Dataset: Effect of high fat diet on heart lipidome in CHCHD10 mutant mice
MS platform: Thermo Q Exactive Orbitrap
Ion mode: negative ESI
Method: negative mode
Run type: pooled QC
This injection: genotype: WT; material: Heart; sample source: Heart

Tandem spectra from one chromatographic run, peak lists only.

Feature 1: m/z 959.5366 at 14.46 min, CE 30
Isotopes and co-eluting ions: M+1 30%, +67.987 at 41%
644.1456/199
431.9976/175
306.0455/162
129.9757/674
126.8889/152
78.9590/184
61.9880/999

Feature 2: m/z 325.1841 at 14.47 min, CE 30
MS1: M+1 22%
325.1843/999
183.0122/45
160.3045/19
113.3967/18
91.4131/16
81.6960/18
78.4168/17

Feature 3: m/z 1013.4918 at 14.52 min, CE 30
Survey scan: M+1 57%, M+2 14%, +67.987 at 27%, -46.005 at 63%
790.4626/304
547.4518/268
417.0102/999
279.1588/245
160.9256/266
115.8678/214
113.0681/225
107.9097/241
59.8951/210
57.9993/195
54.0462/202

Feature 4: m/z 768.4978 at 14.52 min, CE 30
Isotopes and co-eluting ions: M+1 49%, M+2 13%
649.3857/502
327.2328/999
283.2442/662
58.0243/370

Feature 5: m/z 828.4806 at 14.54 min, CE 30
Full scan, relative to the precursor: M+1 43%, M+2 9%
667.6630/177
532.9637/158
523.2905/161
333.9406/147
327.2329/262
283.2441/285
253.2174/999
242.7901/176

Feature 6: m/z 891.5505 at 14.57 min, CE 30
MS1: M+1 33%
734.2338/101
562.6568/107
404.8286/114
126.8743/85
61.9881/999
54.0649/65

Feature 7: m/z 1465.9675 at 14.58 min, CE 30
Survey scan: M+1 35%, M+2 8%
808.4791/999
618.3293/792
181.9277/700
157.0763/795
99.8596/631

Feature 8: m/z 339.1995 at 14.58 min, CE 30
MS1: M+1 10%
339.1996/999
273.3560/25
201.7668/23
183.0119/26
65.4161/17
62.3679/23
56.6240/20
55.4898/24
55.2059/20
54.8693/21

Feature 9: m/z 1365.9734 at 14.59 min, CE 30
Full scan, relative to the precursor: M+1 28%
1257.2307/817
464.1711/999
244.7730/706
137.1746/772
94.0454/680
55.9961/639

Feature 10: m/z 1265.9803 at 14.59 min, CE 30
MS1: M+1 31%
1181.8868/999
676.3669/912
542.4311/838
424.9258/857
92.9893/770

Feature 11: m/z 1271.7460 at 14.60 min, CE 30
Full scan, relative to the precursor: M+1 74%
469.7451/784
295.7324/824
203.9003/722
116.1523/653
113.0239/999
104.9445/817
50.9973/694

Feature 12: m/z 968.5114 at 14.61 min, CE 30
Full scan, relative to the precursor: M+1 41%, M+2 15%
883.5280/689
785.2839/164
640.3876/200
614.2199/148
581.9305/150
554.8268/180
417.1839/149
303.2334/343
281.2488/999
241.0117/818
152.9957/241
96.9695/227
90.9967/149
78.9587/210

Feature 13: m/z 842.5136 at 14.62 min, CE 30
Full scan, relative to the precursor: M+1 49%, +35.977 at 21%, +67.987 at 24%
281.0532/97
112.9857/999
101.8798/86
61.9879/110
61.0809/78

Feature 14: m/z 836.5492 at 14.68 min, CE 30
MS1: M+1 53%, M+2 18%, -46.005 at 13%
776.5252/153
482.0104/123
417.1936/103
329.2469/138
327.2335/929
283.2429/186
280.2356/125
255.2347/151
241.2170/999
152.9964/96
78.9590/138
77.9955/85
60.9797/95
59.0134/122

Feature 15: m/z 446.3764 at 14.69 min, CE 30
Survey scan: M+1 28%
446.3765/999
401.1750/25
217.9269/22
163.0765/100

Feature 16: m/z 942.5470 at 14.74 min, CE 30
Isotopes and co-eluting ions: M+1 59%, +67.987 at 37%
904.6900/86
737.2241/81
734.4273/86
616.0557/79
112.9855/999
75.9332/64
62.9897/55

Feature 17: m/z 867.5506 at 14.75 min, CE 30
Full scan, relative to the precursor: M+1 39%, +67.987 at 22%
860.1781/91
91.8067/257
75.5422/59
70.8353/63
61.9880/999
53.0634/53
51.3422/51

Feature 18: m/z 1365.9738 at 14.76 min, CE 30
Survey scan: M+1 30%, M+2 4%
1361.1918/999
850.8314/836
636.7200/912
218.8815/778

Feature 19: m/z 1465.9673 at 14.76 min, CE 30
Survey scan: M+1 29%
585.6097/855
545.3793/924
384.9883/999
223.0552/751
217.0474/792
180.9510/844
90.0210/819
79.0114/762

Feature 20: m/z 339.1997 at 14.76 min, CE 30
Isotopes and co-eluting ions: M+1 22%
339.1997/999
237.2204/25
183.0118/53
130.9100/23
125.9775/24
106.8703/23
85.9904/22
59.9611/19
58.9590/18

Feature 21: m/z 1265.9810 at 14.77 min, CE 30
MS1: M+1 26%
735.0096/839
559.4057/999
253.9353/811
236.8753/821
195.0991/825
77.0659/748
62.0168/613
56.0385/635

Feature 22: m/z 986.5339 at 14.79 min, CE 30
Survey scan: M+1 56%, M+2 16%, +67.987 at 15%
641.3936/60
578.8672/67
569.2697/61
536.4922/61
522.6712/63
192.9199/52
173.8285/53
112.9856/999

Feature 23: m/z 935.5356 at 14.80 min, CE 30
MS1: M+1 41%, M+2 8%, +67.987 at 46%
886.1593/76
670.8894/73
184.0834/71
129.9755/410
61.9881/999

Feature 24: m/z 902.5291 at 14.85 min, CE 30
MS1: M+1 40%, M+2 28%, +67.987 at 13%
782.0198/61
757.6711/56
588.3957/60
400.3299/65
381.8305/60
279.2327/110
255.2329/83
232.8400/54
201.1235/49
140.0878/58
96.9696/999
96.9598/342
78.9588/415

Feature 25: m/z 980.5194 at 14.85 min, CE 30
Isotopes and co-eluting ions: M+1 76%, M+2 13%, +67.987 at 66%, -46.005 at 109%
962.2626/81
658.6786/68
256.1517/63
174.9561/999
146.9613/778
129.9200/49

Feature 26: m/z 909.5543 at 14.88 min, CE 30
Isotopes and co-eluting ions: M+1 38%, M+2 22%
831.7172/175
635.5736/180
635.4580/146
574.4814/155
431.6593/179
307.2643/999
303.2332/715
241.0119/358
158.1500/136
152.9957/661
123.8643/180
102.9568/774
78.9589/267

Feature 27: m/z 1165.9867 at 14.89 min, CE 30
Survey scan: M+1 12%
411.6198/999
366.6190/972
326.9359/867
234.4870/765
149.5927/752
112.7073/908
104.3288/774
90.5469/797
69.0796/746
66.4338/807

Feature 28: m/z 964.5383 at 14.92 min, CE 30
294.0818/142
248.7912/133
158.9772/563
144.0808/139
130.9833/185
115.9206/999
51.9214/116

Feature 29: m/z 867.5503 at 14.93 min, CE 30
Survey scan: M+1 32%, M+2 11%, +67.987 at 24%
303.2330/24
279.2322/31
61.9881/999

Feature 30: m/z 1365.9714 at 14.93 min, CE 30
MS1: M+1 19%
441.8167/999
250.0902/738
140.2703/704
107.0513/637
103.6413/644
91.8096/767
75.5844/504
70.1953/506
52.6147/515

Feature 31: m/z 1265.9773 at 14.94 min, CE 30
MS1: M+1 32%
1123.9928/999
470.1994/940
423.3769/914
254.2591/866
163.0284/807
139.1657/771
69.9599/884
63.9015/686

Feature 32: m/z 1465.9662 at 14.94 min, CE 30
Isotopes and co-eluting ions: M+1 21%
1275.6191/939
1202.9668/850
873.9400/999
807.4269/859
798.7259/830
716.7714/905
281.2141/686
110.1421/679

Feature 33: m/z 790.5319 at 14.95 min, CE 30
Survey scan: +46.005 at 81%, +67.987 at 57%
638.0076/148
624.7307/111
375.2300/290
351.4046/125
335.3977/136
333.1625/116
303.2331/999
279.2331/710
268.8926/125
239.2387/201
218.9982/120
81.8974/100
78.9590/117

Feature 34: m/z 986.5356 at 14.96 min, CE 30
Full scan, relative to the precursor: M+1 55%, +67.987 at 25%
938.9152/46
607.7589/50
574.2314/44
112.9856/999

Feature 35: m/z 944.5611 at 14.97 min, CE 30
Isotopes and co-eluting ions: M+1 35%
932.3181/133
832.1481/141
721.3198/119
642.1322/110
294.0085/115
279.2328/131
189.8451/111
112.9857/999
86.0970/93
78.9590/104
60.9322/109

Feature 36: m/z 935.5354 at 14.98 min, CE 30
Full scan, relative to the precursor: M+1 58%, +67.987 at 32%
778.0895/83
225.8254/84
179.9609/81
179.8536/69
129.9759/561
128.9596/124
88.1095/67
61.9881/999

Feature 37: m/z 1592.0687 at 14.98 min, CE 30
1218.1033/258
787.5047/297
470.7990/263
327.2345/433
283.2426/217
279.2335/999
274.3403/207
236.7708/198
223.3589/195
137.9349/189
125.5226/181
110.6849/206
87.1691/217
71.5783/184

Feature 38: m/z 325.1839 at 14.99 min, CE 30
325.1846/999
188.9971/22
183.0120/78
150.8110/20
63.0656/16

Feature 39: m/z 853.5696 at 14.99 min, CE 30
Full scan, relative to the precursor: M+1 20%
793.5488/567
792.5462/135
786.5005/108
537.6304/97
327.2318/175
305.2393/509
304.2687/130
304.2375/857
303.2338/767
281.2387/186
280.2365/590
279.2326/999
260.2464/113
78.9589/115

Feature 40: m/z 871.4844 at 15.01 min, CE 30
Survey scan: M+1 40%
654.2064/245
327.2328/364
300.7452/211
279.2315/999
85.0854/173
64.9184/162
63.9349/168
61.9879/858
60.0154/177
59.0136/178

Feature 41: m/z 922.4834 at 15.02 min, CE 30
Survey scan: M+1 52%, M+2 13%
786.5031/805
704.8121/220
607.2101/226
546.5033/196
485.5541/213
482.8253/197
327.2339/817
283.2427/290
279.2325/999
220.8232/188

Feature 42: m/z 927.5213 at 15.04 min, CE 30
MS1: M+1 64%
859.5278/582
559.1406/148
445.8899/171
349.1702/161
306.1986/148
281.2494/643
279.2323/999
262.1172/152
241.0121/207
152.9962/151
78.9589/163
58.9588/129

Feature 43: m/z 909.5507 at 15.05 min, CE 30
499.6656/954
395.4019/879
335.7726/999
303.2333/956

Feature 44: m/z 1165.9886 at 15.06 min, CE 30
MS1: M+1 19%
1133.9835/979
930.8266/999
727.6807/754
493.2739/760
303.1830/748
269.8257/742
50.9276/563

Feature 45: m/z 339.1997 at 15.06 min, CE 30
339.1995/999
191.2645/32
114.8013/27
106.1178/31
74.2708/24
57.2982/25
53.9433/22

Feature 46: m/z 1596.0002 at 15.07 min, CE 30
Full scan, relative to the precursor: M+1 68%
855.9403/277
675.1919/252
527.9819/226
279.2339/999
210.0037/217
208.2744/220
168.3022/240
156.5956/221
102.6972/217
96.8944/209
91.8069/412
78.7423/209
65.9466/191
63.7505/225

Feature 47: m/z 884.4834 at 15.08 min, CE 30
786.5049/157
333.2794/116
327.2326/419
304.2366/425
303.2323/362
282.2522/595
281.2487/999
279.2334/536
241.0118/863
152.9959/363
96.9788/100
96.9690/119
96.9599/537
78.9590/449

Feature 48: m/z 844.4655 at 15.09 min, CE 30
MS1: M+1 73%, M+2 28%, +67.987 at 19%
812.1667/263
772.1525/290
395.4702/262
384.9871/264
332.2863/280
327.2321/308
279.2325/999
228.0343/261
83.8816/216

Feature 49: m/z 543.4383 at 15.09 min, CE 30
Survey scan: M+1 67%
487.0484/51
285.0405/56
210.8110/45
61.9880/999

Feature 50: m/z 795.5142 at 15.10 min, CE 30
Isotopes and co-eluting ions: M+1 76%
795.5106/504
760.8300/229
479.5257/257
397.6582/229
383.8936/224
337.8252/203
329.2489/999
303.2318/299
281.2496/262
255.2319/272

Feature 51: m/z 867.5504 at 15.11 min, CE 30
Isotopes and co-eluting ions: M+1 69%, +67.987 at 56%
610.0160/123
279.2348/90
147.9218/89
61.9880/999
55.9738/72
51.0748/79

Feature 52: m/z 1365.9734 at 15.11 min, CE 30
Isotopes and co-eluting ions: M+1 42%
973.4268/999
757.7324/864
419.1725/944
139.8192/779
56.0175/634
51.0006/540

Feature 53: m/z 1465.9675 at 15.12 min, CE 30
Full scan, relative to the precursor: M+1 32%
644.3817/984
639.0872/910
627.9189/925
567.2700/999
445.2220/822
110.9390/714

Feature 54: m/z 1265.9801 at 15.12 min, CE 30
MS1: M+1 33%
650.3730/999
505.4313/990
493.8482/869
128.8510/755
71.0123/726

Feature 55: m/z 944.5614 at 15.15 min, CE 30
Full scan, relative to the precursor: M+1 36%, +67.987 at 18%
585.0439/122
259.0459/129
112.9854/999
102.0137/104
78.9587/97
51.9277/93

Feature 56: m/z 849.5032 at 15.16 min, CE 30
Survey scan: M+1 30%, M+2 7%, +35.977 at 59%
790.5346/186
388.3334/83
327.2311/124
303.2336/631
283.2437/146
279.2327/999
112.0061/71
61.9880/77
51.9015/82

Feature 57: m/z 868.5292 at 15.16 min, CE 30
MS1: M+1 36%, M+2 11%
488.8281/115
117.0623/111
112.9854/999
61.9880/725

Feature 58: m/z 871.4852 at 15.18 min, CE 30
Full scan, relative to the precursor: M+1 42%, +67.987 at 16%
852.0845/126
327.2334/488
292.0682/100
283.2427/312
279.2328/958
68.9164/95
61.9881/999
53.9599/69
50.9620/71

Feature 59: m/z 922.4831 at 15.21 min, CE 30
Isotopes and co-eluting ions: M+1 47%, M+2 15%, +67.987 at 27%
786.4985/704
327.2325/541
306.8965/120
283.2434/236
279.2333/999
127.9404/134
84.0919/116
55.0695/94

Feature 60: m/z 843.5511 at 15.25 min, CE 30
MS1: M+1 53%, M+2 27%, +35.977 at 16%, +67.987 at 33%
791.3679/43
723.5479/38
549.7028/41
388.7407/35
279.2340/70
261.9550/37
162.0398/39
96.9959/30
64.0155/40
62.9265/32
61.9880/999

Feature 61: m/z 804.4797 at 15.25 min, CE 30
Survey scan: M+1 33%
736.4875/210
532.7413/139
516.4813/153
506.5004/137
406.2907/128
403.2265/128
384.1870/135
303.2319/999
281.8221/154
253.2174/284
78.9593/123

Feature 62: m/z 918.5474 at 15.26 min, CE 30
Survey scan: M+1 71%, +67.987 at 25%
878.5100/129
791.3925/121
388.9723/120
349.8304/127
292.1541/100
251.1920/126
244.1064/119
200.0301/112
112.9855/999
82.9090/99
68.0479/96

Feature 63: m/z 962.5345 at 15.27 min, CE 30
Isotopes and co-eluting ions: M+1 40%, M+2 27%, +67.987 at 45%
246.2041/44
236.9292/47
179.0127/43
129.1610/43
114.9798/39
112.9856/999
107.1359/41
77.0834/48

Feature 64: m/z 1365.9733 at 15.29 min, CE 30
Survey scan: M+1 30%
894.4163/999
777.4542/723
766.3110/774
97.9464/665

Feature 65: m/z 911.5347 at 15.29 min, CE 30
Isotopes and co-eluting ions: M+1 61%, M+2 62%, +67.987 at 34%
598.7657/101
383.1116/82
279.2329/148
254.8588/103
164.9662/84
129.9757/468
61.9880/999

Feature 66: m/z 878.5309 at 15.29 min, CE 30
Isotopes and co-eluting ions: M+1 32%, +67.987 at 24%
733.0792/95
682.9023/95
432.6592/91
425.5165/79
330.2516/80
279.2618/80
279.2329/122
192.1320/79
120.8396/71
108.9668/72
96.9693/999
96.9599/345
78.9590/410
55.9646/62

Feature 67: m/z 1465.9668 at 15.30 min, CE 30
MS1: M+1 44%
861.9017/980
834.9196/939
830.9981/891
721.1579/933
717.4577/849
663.9420/918
619.9217/868
491.0429/969
449.4514/999
381.3598/728
227.1121/744
226.9001/935
203.1382/774
177.9928/964

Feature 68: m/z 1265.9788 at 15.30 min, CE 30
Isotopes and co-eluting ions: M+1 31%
486.8162/999
343.2176/949
176.8994/966
65.0086/659
54.0617/699

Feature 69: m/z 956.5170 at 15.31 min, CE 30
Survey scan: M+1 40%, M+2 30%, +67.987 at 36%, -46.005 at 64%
731.5120/66
446.2417/71
207.0784/73
174.9559/999
146.9611/673
128.8662/65
79.0547/60
64.0827/52

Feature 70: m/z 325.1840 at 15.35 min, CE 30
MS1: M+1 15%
325.1845/999
227.9235/20
183.0119/28
140.0748/18
86.9964/17
76.8968/18

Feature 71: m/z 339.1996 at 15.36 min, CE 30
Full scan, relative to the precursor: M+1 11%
339.2003/999
183.0121/41
169.0854/27
143.1642/28
107.0645/26
80.9076/24

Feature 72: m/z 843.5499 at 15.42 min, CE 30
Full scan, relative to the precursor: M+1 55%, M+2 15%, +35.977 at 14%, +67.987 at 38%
279.2328/135
61.9880/999

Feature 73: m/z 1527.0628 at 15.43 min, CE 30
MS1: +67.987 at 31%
745.4979/279
574.5458/58
472.5315/73
280.2370/65
279.2326/999
255.2323/349
183.0057/56
178.4408/62
143.5932/54
136.5346/54
87.9212/59
85.2096/59
69.2854/56
58.3338/54

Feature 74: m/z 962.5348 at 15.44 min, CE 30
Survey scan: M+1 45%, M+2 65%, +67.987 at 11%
868.4891/58
863.3692/56
523.2227/57
390.4044/55
311.8696/52
180.9716/63
112.9856/999
87.0302/44

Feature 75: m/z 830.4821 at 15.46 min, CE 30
745.5013/176
290.2985/213
289.2963/672
288.2921/895
281.2398/207
280.2369/361
279.2328/999
255.2320/340
242.2207/505
241.2174/861
241.0116/619
223.0018/183
152.9957/474
78.9591/414

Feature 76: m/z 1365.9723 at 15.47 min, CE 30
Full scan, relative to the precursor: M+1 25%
1179.2241/922
714.1274/999
683.5662/951
581.4261/834
421.1129/949
328.6978/765
328.6527/857
184.7961/912
85.0165/702

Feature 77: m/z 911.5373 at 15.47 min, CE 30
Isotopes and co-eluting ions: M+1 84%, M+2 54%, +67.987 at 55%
670.8518/100
279.2330/120
257.9761/94
243.7988/88
211.2446/85
129.9757/534
128.9590/140
119.9282/91
73.0370/98
61.9880/999

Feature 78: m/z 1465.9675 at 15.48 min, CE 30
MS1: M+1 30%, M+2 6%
841.3947/999
722.0567/979
344.3726/991
179.8468/785
178.9143/883
83.1012/684
58.9323/811

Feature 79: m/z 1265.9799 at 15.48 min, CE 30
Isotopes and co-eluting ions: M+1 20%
725.7816/999
667.6784/825
327.8680/652
176.0115/660

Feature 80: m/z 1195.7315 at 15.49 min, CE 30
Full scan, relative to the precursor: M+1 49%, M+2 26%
1076.1823/550
601.1661/408
479.8813/474
312.6919/343
306.0836/656
204.7574/519
154.0526/389
87.0092/999
74.0247/556

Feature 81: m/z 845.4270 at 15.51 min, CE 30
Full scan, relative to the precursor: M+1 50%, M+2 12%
845.4180/488
811.2635/137
457.8035/135
279.2320/241
258.1137/124
255.2336/475
196.8943/146
108.9681/120
78.9592/215
61.9881/999

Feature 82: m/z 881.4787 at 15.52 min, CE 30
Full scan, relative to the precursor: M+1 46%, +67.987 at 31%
745.5029/373
548.5538/59
279.2330/999
255.2334/298
177.0081/40
96.9695/46

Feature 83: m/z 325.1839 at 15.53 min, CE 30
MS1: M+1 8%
325.1842/999
314.6961/18
268.0366/19
198.8999/16
183.0120/81
75.9191/14
72.1064/17

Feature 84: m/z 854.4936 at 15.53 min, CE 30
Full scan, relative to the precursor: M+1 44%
776.6494/202
327.2332/340
279.2333/999
259.0140/176
191.2240/173
186.8019/207
79.0034/151

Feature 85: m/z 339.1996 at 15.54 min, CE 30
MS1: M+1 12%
339.2000/999
176.0256/30
99.2768/28
91.4046/24
85.6085/27
67.6868/21
59.7963/19
56.4177/22

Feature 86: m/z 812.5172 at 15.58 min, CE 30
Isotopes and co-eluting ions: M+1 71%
812.5219/391
752.5132/141
745.4935/330
505.0422/82
474.5116/84
327.2328/551
305.2478/999
303.2334/688
283.2422/273
279.2332/912
255.2328/390
241.2170/417
140.0123/91
78.9590/102

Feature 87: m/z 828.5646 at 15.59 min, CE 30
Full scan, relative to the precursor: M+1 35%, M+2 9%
828.5629/763
768.5461/231
539.2618/102
377.2082/135
288.2928/999
282.2523/163
281.2436/309
280.2365/672
279.2328/766
241.2173/919
241.0117/546
223.0011/111
152.9957/243
78.9588/248

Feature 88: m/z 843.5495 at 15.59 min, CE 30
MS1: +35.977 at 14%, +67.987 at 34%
745.4972/238
696.0941/63
352.0840/61
279.2333/644
255.2327/130
245.7859/66
152.9965/65
135.1789/56
96.9598/270
61.9881/999

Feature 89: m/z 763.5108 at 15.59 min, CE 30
763.5187/66
727.9659/24
703.5400/809
398.0412/22
304.2358/101
303.2340/158
294.9178/21
280.2359/189
279.2322/234
168.0430/999
168.0210/21
122.9853/26
78.9590/767

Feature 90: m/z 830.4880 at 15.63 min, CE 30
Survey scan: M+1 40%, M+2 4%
762.5089/50
745.5038/59
370.8295/44
303.2330/253
289.2968/75
288.2926/49
280.2348/45
279.2330/999
255.2329/256
241.2177/52
241.0122/47
152.9961/76
78.9588/73
61.9879/54

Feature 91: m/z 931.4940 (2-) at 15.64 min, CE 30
1748.5182/999
1176.9102/956
422.4542/665
349.4888/649
281.1075/684
183.2548/626
130.1886/782
112.7935/660
91.8072/597
87.0084/692
84.2063/680
76.3392/607
65.8244/539
54.2074/559
